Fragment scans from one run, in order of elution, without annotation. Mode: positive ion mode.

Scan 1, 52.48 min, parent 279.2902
ProductMz	Abundance (%)
149.1102	88
201.1176	9
205.0867	18
215.2108	9
219.1643	100
243.1168	6
261.3046	8

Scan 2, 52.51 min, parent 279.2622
ProductMz	Abundance (%)
149.1052	100
201.1057	16
205.1233	45
219.1669	48
223.0710	7
261.0860	5

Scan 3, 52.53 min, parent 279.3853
ProductMz	Abundance (%)
149.1491	100
199.1239	4
201.1273	13
204.8095	9
205.1045	25
205.2534	4
219.1569	75
223.1223	7
261.1954	7

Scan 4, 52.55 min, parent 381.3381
ProductMz	Abundance (%)
181.1949	24
197.1881	40
199.1703	17
201.1846	15
215.2044	52
225.1600	28
243.1700	100
261.2040	73
275.1992	32
293.2124	17

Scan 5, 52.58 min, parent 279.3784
ProductMz	Abundance (%)
149.0891	100
167.1291	6
201.1199	16
205.1146	45
219.1224	96
261.1172	5

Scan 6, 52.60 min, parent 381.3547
ProductMz	Abundance (%)
181.1647	25
187.2384	21
197.1922	30
201.1399	24
215.1801	56
225.2095	23
243.1494	100
261.2103	77
275.1710	36
279.1561	21

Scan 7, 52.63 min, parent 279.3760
ProductMz	Abundance (%)
149.1302	89
201.1371	8
205.1518	13
209.1484	5
211.2420	9
219.1500	100
223.1717	11
243.2108	8
266.9959	7

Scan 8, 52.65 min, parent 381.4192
ProductMz	Abundance (%)
179.1627	33
181.1807	22
197.1887	49
199.1760	20
215.1724	64
225.1593	25
243.1821	100
261.1628	72
275.1949	37
293.2019	22

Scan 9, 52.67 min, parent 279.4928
ProductMz	Abundance (%)
149.1306	100
201.1009	13
205.1445	21
219.1364	100
261.2117	6

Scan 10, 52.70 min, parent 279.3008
ProductMz	Abundance (%)
149.0789	88
201.1928	21
205.1325	51
219.1247	100
223.1470	8
243.1743	6
265.3051	6

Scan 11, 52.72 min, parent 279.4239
ProductMz	Abundance (%)
149.1338	100
197.1647	6
201.0985	13
205.1039	50
219.1107	85
261.0905	5

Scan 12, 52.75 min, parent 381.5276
ProductMz	Abundance (%)
163.1993	14
181.1950	25
197.1568	33
199.1655	17
201.1251	19
215.1707	53
225.1457	29
243.1518	100
261.1722	75
275.1724	32

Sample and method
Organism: Tithonia diversifolia
Preparation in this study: Freeze-dried samples extracted with MeOH:H2O 7:3 with hydrocortisone internal standard; C18 column, water/acetonitrile with 0.1% formic acid gradient; Bruker amaZon SL ion trap, positive mode.
Run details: material: leaves; method: positive mode, ion trap; extract: methanol:water 7:3
Study: C.lacinia e T. diversifolia
